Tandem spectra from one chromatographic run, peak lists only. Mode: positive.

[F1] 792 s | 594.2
146.9; 21
309.6; 341
310.6; 999
311.6; 217
327.7; 364
328.7; 69
594.2; 371

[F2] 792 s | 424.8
71.2; 32
89.1; 564
133.2; 475
151.2; 43
177.3; 71
195.3; 79
239.4; 999
240.4; 73
407.7; 131
424.4; 51

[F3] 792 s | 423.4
69.1; 24
89.1; 31
127.2; 33
239.4; 38
250.4; 21
274.3; 25
408.4; 36
423.4; 999
423.4; 21
423.6; 224

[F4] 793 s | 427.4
167.3; 35
173.5; 41
173.5; 84
189.2; 27
247.4; 28
250.4; 23
315.4; 35
385.3; 25
427.4; 999
427.7; 676

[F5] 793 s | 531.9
89.1; 29
173.5; 58
173.5; 35
240.3; 17
337.6; 17
406.5; 17
422.3; 15
490.2; 17
531.9; 999
532.0; 112

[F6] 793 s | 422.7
71.2; 485
89.1; 703
109.2; 368
113.2; 636
127.2; 999
133.2; 490
149.2; 766
195.3; 828
239.4; 224
240.4; 245

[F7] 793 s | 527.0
89.1; 630
130.2; 64
133.2; 704
134.2; 46
177.3; 157
239.4; 46
283.5; 46
327.5; 999
328.5; 192
527.0; 150

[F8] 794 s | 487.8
89.4; 85
99.4; 96
167.8; 85
173.5; 999
175.6; 86
227.2; 114
294.1; 92
337.6; 85
358.8; 98
474.5; 85

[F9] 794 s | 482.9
89.1; 988
90.2; 252
91.2; 134
133.2; 641
134.2; 289
177.3; 165
178.3; 134
283.5; 553
284.5; 934
285.5; 999

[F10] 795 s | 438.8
89.1; 465
130.2; 46
133.2; 399
151.2; 42
177.3; 70
195.3; 39
239.4; 999
240.4; 80
421.8; 25

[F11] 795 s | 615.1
87.1; 45
89.1; 990
133.2; 866
177.3; 283
221.4; 55
327.5; 46
371.6; 53
415.7; 999
416.7; 229
615.1; 454

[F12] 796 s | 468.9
81.2; 79
89.1; 712
130.2; 54
133.2; 509
177.3; 177
239.4; 71
283.5; 999
284.5; 103
451.8; 112
468.9; 253

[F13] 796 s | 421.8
87.1; 40
89.1; 999
113.2; 88
130.2; 43
133.2; 635
151.2; 73
177.3; 120
195.3; 414
239.4; 850
240.4; 68

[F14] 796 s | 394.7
89.1; 432
107.2; 35
130.2; 40
133.2; 275
151.2; 49
177.3; 51
195.3; 999
196.3; 72
377.7; 21

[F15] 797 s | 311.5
105.1; 19
135.2; 545
161.3; 854
162.3; 44
173.5; 20
177.2; 103
203.3; 38
255.4; 33
270.5; 22
311.5; 999

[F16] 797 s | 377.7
89.1; 932
90.2; 32
107.2; 71
130.2; 43
133.2; 462
134.2; 30
151.2; 148
177.3; 94
195.3; 999
196.3; 70

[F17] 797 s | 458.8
194.3; 36
308.6; 999
309.6; 181
417.6; 23
458.8; 102

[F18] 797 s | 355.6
69.1; 226
81.2; 290
83.2; 304
95.2; 233
100.2; 357
173.5; 628
173.5; 394
282.6; 255
310.6; 999
338.7; 693

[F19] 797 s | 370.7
89.1; 82
106.2; 311
146.9; 53
173.5; 48
308.6; 999
309.6; 238
310.6; 87
370.7; 68
370.7; 171
370.8; 157

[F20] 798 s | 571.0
89.1; 999
90.2; 168
130.2; 82
133.2; 869
134.2; 228
177.3; 241
178.3; 118
371.6; 639
372.6; 830
373.6; 163

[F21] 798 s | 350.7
71.2; 24
89.1; 624
90.2; 21
107.2; 31
130.2; 35
133.2; 114
151.2; 999
152.3; 58

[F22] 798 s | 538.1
281.6; 317
282.6; 999
283.6; 209
299.6; 366
300.6; 78
538.1; 338

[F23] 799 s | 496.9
87.1; 42
89.1; 632
133.2; 568
177.3; 165
195.3; 40
239.4; 131
283.5; 999
284.5; 144
479.9; 43
496.9; 82

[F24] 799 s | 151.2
89.1; 999
98.6; 227
110.1; 492
110.2; 80
114.1; 94
130.2; 166
130.7; 101
151.2; 87
151.3; 150
151.3; 257

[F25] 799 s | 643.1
89.1; 100
133.2; 111
173.5; 52
173.5; 99
177.3; 26
237.8; 25
255.5; 999
256.5; 169
626.1; 49
643.1; 86

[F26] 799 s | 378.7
87.1; 139
89.1; 999
90.2; 210
133.2; 440
134.2; 152
151.2; 331
195.3; 786
196.3; 452
250.3; 84
338.7; 316

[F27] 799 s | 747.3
87.1; 130
89.1; 999
130.2; 101
133.2; 904
173.5; 245
177.3; 257
547.9; 619
548.9; 179
730.3; 148
747.3; 618

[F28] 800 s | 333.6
71.2; 159
85.2; 93
89.1; 999
107.2; 50
130.1; 37
130.2; 70
133.2; 186
151.2; 821
165.2; 53
173.5; 125

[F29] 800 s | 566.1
281.6; 317
282.6; 999
283.6; 172
299.6; 371
300.6; 91
309.6; 324
310.6; 987
311.6; 224
327.7; 294
566.1; 642

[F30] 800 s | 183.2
60.0; 204
73.0; 124
114.1; 477
119.1; 487
132.1; 214
142.1; 999
155.1; 503
173.5; 182
183.2; 134
183.2; 109

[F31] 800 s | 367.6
81.0; 175
91.1; 165
101.2; 173
146.8; 61
173.5; 119
185.1; 61
327.4; 58
337.5; 82
352.6; 190
367.6; 999

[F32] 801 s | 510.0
89.1; 213
133.2; 271
253.5; 319
254.5; 999
271.5; 322
281.6; 296
282.6; 934
283.5; 243
299.6; 294
510.0; 528

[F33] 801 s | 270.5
57.1; 134
58.1; 97
60.1; 81
158.3; 443
158.3; 66
173.5; 100
230.5; 397
253.4; 176
270.5; 999
270.6; 613

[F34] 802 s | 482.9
89.1; 685
130.2; 61
133.2; 553
177.3; 170
195.3; 49
239.4; 44
283.5; 999
284.5; 139
465.8; 68
482.9; 70

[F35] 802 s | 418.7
101.2; 97
111.2; 287
129.2; 313
147.2; 202
183.3; 214
201.3; 999
202.3; 87
329.5; 133
378.7; 116
401.6; 569

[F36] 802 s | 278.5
151.2; 385
166.3; 880
167.3; 22
219.3; 43
278.5; 999

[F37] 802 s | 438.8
89.1; 755
90.2; 153
133.2; 558
134.2; 189
151.2; 58
177.3; 90
239.4; 999
240.4; 788
241.4; 81
422.8; 107

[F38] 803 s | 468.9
69.1; 58
81.2; 65
89.1; 680
133.2; 471
177.3; 142
239.4; 93
283.5; 999
284.5; 118
451.8; 105
468.9; 427

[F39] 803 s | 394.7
89.1; 452
107.2; 39
130.2; 48
133.2; 296
151.2; 52
177.3; 61
195.3; 999
196.3; 76
377.7; 34

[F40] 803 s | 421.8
89.1; 999
127.2; 273
130.2; 83
133.2; 820
151.2; 106
173.5; 79
177.3; 116
195.3; 382
239.4; 953
255.5; 99

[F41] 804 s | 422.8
89.1; 740
127.2; 493
133.2; 459
173.5; 184
195.3; 999
239.4; 273
240.4; 239
255.5; 443
377.7; 184
422.8; 241

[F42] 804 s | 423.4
89.1; 184
127.2; 79
130.1; 62
133.2; 94
173.5; 70
195.3; 108
239.4; 101
256.5; 65
423.4; 999
423.6; 575

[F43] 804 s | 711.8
86.1; 44
113.0; 45
141.4; 43
173.5; 393
283.7; 47
339.2; 45
449.8; 46
578.1; 42
711.8; 999
711.9; 58

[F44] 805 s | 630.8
89.1; 131
114.2; 128
223.3; 237
225.3; 131
285.3; 172
299.4; 356
355.4; 999
356.4; 230
371.5; 154
429.5; 162

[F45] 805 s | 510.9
173.5; 214
253.5; 188
254.5; 500
255.5; 999
255.5; 468
256.5; 247
282.6; 485
282.6; 224
283.6; 570
511.0; 703

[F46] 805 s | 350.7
71.2; 40
89.1; 652
90.2; 21
107.2; 35
130.2; 72
133.2; 103
151.2; 999
152.3; 54
333.6; 21

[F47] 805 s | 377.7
71.2; 39
89.1; 955
107.2; 60
130.2; 38
133.2; 470
151.2; 134
177.3; 92
195.3; 999
196.3; 66
255.5; 75

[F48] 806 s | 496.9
89.1; 669
130.2; 59
133.2; 544
173.5; 53
177.3; 188
239.4; 76
283.5; 999
284.5; 137
479.9; 60
496.9; 59

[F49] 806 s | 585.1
87.1; 57
89.1; 999
133.2; 818
173.5; 54
173.5; 185
177.3; 247
283.5; 53
371.6; 917
372.6; 234
585.1; 266

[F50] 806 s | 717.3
87.1; 119
89.1; 999
90.2; 102
133.2; 878
146.9; 98
173.5; 96
177.3; 241
503.8; 589
504.8; 130
717.3; 367

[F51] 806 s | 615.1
89.1; 999
130.2; 102
133.2; 874
177.3; 310
221.4; 74
415.7; 803
416.7; 184
598.1; 165
599.1; 82
615.1; 487

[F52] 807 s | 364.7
71.2; 89
73.1; 47
85.2; 63
89.1; 594
130.1; 52
133.2; 159
151.2; 999
152.3; 44
173.5; 48
347.7; 56

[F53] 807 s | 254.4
83.1; 52
87.1; 45
88.6; 38
125.2; 40
163.1; 37
166.9; 37
173.5; 127
198.3; 999
254.4; 600
254.5; 50

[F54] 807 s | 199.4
55.1; 47
72.1; 81
74.2; 999
83.2; 70
100.2; 262
146.8; 46
146.9; 41
158.3; 214
173.5; 73
199.4; 266

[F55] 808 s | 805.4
87.1; 96
89.1; 818
130.2; 126
133.2; 999
173.5; 261
173.5; 426
177.3; 353
591.9; 663
592.9; 282
805.4; 358

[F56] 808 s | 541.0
89.1; 738
130.2; 68
133.2; 687
173.5; 77
177.3; 167
327.5; 999
328.5; 186
510.0; 67
541.0; 120
541.1; 62

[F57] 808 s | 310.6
59.1; 136
95.2; 113
135.2; 762
135.3; 125
161.3; 999
177.2; 121
214.4; 134
270.5; 435
310.5; 176
310.6; 503

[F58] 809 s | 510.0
253.5; 349
254.5; 990
255.5; 170
271.5; 346
272.5; 79
281.6; 352
282.6; 999
283.6; 192
299.6; 351
510.0; 707

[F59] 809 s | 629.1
87.1; 59
89.1; 999
133.2; 861
173.5; 83
177.3; 232
221.4; 61
415.7; 832
416.7; 181
629.0; 119
629.1; 370

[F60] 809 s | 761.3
87.1; 72
89.1; 765
130.2; 79
133.2; 866
173.5; 190
177.3; 351
221.4; 92
547.9; 999
548.9; 371
761.3; 836

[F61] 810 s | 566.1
282.6; 631
282.6; 286
283.6; 999
299.6; 218
300.6; 266
310.6; 633
310.6; 317
311.6; 863
327.7; 262
328.7; 358

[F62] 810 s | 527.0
89.1; 884
130.2; 80
133.2; 848
134.2; 60
177.3; 237
327.5; 999
328.5; 220
509.9; 226
510.9; 116
527.0; 202

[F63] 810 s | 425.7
89.1; 151
90.2; 30
101.2; 31
133.2; 79
173.5; 45
239.4; 114
240.4; 102
408.7; 21
409.7; 21
425.7; 999

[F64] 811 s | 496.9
89.1; 921
90.2; 136
133.2; 866
134.2; 168
173.5; 258
177.3; 217
283.5; 999
284.5; 557
285.5; 125
327.5; 105

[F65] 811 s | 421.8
87.1; 169
89.1; 788
133.2; 546
147.2; 184
149.2; 156
171.3; 999
172.3; 831
195.3; 348
209.3; 178
239.4; 444

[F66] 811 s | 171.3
55.1; 208
57.1; 52
63.0; 80
70.1; 60
72.1; 745
83.2; 174
89.2; 509
130.3; 163
146.9; 54
171.3; 999

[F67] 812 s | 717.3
87.1; 94
89.1; 999
130.2; 64
133.2; 916
134.2; 55
177.3; 269
221.4; 71
503.8; 683
504.8; 229
717.3; 449

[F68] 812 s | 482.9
89.1; 783
130.2; 78
133.2; 580
177.3; 177
195.3; 53
283.5; 999
284.5; 145
465.8; 212
466.8; 70
482.9; 74

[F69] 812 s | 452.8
89.1; 741
90.2; 110
133.2; 723
134.2; 160
173.5; 160
177.3; 124
239.4; 999
240.4; 573
283.5; 99
408.7; 107

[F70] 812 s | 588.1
89.1; 115
130.1; 34
133.2; 54
136.6; 30
146.8; 38
146.9; 31
173.5; 52
269.5; 32
283.5; 96
588.1; 999

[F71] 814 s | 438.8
89.1; 589
130.2; 52
133.2; 471
151.2; 46
177.3; 85
195.3; 44
239.4; 999
240.4; 83
421.8; 189
422.8; 42

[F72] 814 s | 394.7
71.2; 90
85.2; 53
89.1; 638
133.2; 370
151.2; 67
177.3; 78
195.3; 999
196.3; 72
377.7; 271
378.7; 60

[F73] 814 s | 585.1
87.1; 48
89.1; 998
133.2; 869
134.2; 50
177.3; 262
283.5; 58
327.5; 66
371.6; 999
372.6; 239
585.1; 306

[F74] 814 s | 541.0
89.1; 623
130.2; 64
133.2; 707
173.5; 68
177.3; 177
327.5; 999
328.5; 203
510.0; 50
523.9; 42
541.0; 172

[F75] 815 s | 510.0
253.5; 316
254.5; 999
255.5; 178
271.5; 371
272.5; 81
281.6; 343
282.6; 917
283.6; 220
299.6; 339
510.0; 588

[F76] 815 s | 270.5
57.1; 267
58.1; 35
71.2; 233
158.3; 272
173.5; 123
199.4; 33
230.5; 84
253.4; 33
270.5; 999
270.6; 125

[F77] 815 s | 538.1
281.6; 337
282.6; 999
283.6; 205
299.6; 368
300.6; 86
538.1; 306

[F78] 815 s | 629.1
87.1; 58
89.1; 916
130.2; 106
133.2; 953
177.3; 304
221.4; 65
371.6; 55
415.7; 999
416.7; 193
629.1; 449

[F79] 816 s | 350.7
71.2; 241
85.2; 144
89.1; 999
107.2; 53
130.2; 39
133.2; 306
151.2; 999
152.3; 56
333.6; 310
334.6; 79

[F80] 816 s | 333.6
71.2; 315
85.2; 188
89.1; 999
107.2; 49
130.2; 111
133.2; 192
151.2; 558
165.2; 42
173.5; 69
173.5; 41

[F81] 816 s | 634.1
103.0; 46
173.5; 254
173.6; 38
226.3; 43
249.3; 61
268.8; 38
311.5; 83
323.5; 81
513.6; 38
634.1; 999

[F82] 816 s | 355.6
98.9; 382
133.7; 410
146.8; 381
146.9; 503
146.9; 457
173.5; 999
230.1; 442
255.0; 380
260.7; 431
310.6; 767

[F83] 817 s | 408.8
73.1; 49
89.1; 516
130.2; 47
133.2; 304
151.2; 59
173.5; 91
177.3; 70
195.3; 999
196.3; 84
363.7; 65

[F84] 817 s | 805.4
89.1; 863
133.2; 999
173.5; 498
177.3; 388
418.0; 109
518.7; 117
521.2; 107
591.9; 370
592.9; 266
805.4; 518

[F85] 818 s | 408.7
89.1; 454
107.2; 36
130.2; 43
133.2; 268
151.2; 49
177.3; 70
195.3; 999
196.3; 70
363.7; 48
391.7; 34

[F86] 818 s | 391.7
71.2; 140
87.1; 290
89.1; 782
130.1; 139
133.2; 447
146.8; 86
149.2; 376
151.2; 91
173.5; 106
195.3; 999

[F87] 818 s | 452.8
89.1; 471
130.2; 40
133.2; 407
151.2; 45
173.5; 32
177.3; 75
195.3; 39
239.4; 999
240.4; 93
435.8; 31

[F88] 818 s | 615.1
87.1; 58
89.1; 999
133.2; 779
177.3; 253
221.4; 53
371.6; 59
415.7; 835
416.7; 172
598.0; 51
615.1; 394

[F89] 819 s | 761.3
87.1; 80
89.1; 703
130.2; 99
133.2; 999
134.2; 70
173.5; 301
177.3; 341
547.9; 981
548.9; 285
761.3; 827

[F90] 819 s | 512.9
89.1; 999
90.2; 173
133.2; 827
134.2; 215
173.5; 116
177.3; 234
327.5; 566
328.5; 748
329.5; 205
496.9; 106

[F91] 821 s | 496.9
89.1; 685
130.2; 72
133.2; 590
134.2; 35
177.3; 182
195.3; 47
239.4; 43
283.5; 999
284.5; 146
496.9; 51

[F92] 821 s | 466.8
87.1; 518
89.1; 508
133.2; 480
173.5; 183
195.3; 110
239.4; 999
240.4; 109
253.4; 255
385.6; 143
466.9; 222

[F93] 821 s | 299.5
58.1; 60
81.0; 58
89.1; 65
133.2; 34
173.5; 118
173.5; 95
239.2; 30
258.5; 207
283.5; 34
299.5; 999

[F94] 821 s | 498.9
89.1; 999
90.2; 252
133.2; 694
134.2; 319
135.2; 117
177.3; 188
283.5; 684
284.5; 842
285.5; 908
498.9; 136

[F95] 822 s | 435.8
87.1; 118
89.1; 921
133.2; 772
151.2; 83
173.5; 145
177.3; 128
195.3; 443
239.4; 999
240.4; 93
435.7; 51

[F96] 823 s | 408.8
89.1; 394
107.2; 34
130.2; 36
133.2; 266
151.2; 55
177.3; 51
195.3; 999
196.3; 75

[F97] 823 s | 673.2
87.1; 72
89.1; 999
130.2; 80
133.2; 973
134.2; 60
177.3; 331
221.4; 65
459.7; 890
460.7; 223
673.2; 563

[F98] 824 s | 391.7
87.1; 64
89.1; 786
107.2; 61
133.2; 415
149.2; 47
151.2; 130
173.5; 61
177.3; 82
195.3; 999
196.3; 80

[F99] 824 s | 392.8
71.2; 96
87.1; 454
89.1; 959
90.2; 244
133.2; 446
134.2; 215
149.2; 108
151.2; 302
195.3; 999
196.3; 491

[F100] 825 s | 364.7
89.1; 596
107.2; 37
130.2; 56
133.2; 112
151.2; 999
152.3; 45

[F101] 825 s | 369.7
89.1; 14
173.5; 17
173.5; 41
177.3; 21
324.6; 43
369.6; 13
369.6; 482
369.7; 999
369.7; 42
369.8; 218

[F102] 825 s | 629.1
89.1; 999
130.2; 89
133.2; 966
134.2; 51
177.3; 307
221.4; 65
371.6; 51
415.7; 987
416.7; 210
629.1; 468

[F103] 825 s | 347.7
89.1; 999
91.1; 61
107.2; 52
113.2; 65
130.1; 63
130.2; 64
133.2; 122
151.2; 829
173.5; 49
173.5; 49

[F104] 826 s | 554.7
114.2; 207
223.3; 643
225.3; 204
285.3; 311
299.4; 384
300.4; 117
355.4; 999
356.4; 384
371.5; 759
372.5; 381

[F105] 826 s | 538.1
173.5; 30
281.6; 352
282.6; 999
283.6; 211
299.6; 331
300.6; 81
355.4; 23
356.4; 32
538.1; 330

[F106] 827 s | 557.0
89.1; 952
133.2; 831
177.3; 263
223.3; 240
357.4; 432
358.4; 228
371.6; 999
373.5; 257
374.5; 238
557.0; 239

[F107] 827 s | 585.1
89.1; 999
90.2; 152
130.2; 101
133.2; 776
134.2; 221
177.3; 239
178.3; 88
371.6; 514
372.6; 657
373.6; 158

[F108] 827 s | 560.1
74.9; 22
88.0; 24
112.1; 23
128.4; 22
133.2; 23
137.5; 23
173.5; 251
255.5; 39
457.5; 22
560.1; 999

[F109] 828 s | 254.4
66.4; 30
87.1; 36
91.1; 57
92.4; 32
94.8; 36
173.5; 222
198.3; 999
222.6; 32
254.4; 427
254.5; 38

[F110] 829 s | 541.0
89.1; 646
130.2; 69
133.2; 697
134.2; 47
177.3; 164
239.4; 50
283.5; 46
327.5; 999
328.5; 215
541.0; 162

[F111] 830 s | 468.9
89.1; 999
133.2; 629
134.2; 190
173.5; 155
177.3; 158
283.5; 697
284.5; 824
285.5; 151
327.5; 130
453.8; 124

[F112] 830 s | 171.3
55.1; 189
57.4; 36
63.0; 63
72.1; 794
83.2; 185
89.2; 491
100.2; 47
130.3; 201
165.0; 41
171.3; 999

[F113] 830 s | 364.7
71.2; 31
89.1; 603
90.2; 21
107.2; 30
130.2; 77
133.2; 112
151.2; 999
152.3; 51
173.5; 23
173.5; 31

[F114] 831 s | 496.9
89.1; 999
90.2; 208
133.2; 641
134.2; 235
173.5; 111
177.3; 182
283.5; 639
284.5; 713
285.5; 725
481.9; 107

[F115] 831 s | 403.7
105.1; 91
147.2; 156
148.2; 999
149.2; 88
165.3; 416
166.3; 23
281.6; 278
282.6; 112
282.6; 47
403.7; 207

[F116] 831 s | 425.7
89.1; 579
101.2; 138
133.2; 420
239.4; 436
240.4; 401
343.5; 506
344.5; 131
409.7; 119
425.7; 103
425.7; 999

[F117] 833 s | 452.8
89.1; 670
90.2; 136
130.2; 63
133.2; 536
134.2; 190
177.3; 85
239.4; 999
240.4; 717
241.4; 76
436.8; 86

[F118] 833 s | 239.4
89.1; 999
127.7; 63
130.1; 59
133.2; 321
134.9; 58
158.4; 59
173.5; 62
173.5; 347
173.5; 117
239.4; 80

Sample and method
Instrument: Orbitrap ID-X
This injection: method: Orbitrap ID-X, positive mode, MS2; run type: blank
Dataset: DOM Interlab-LCMS 2021 - lab13
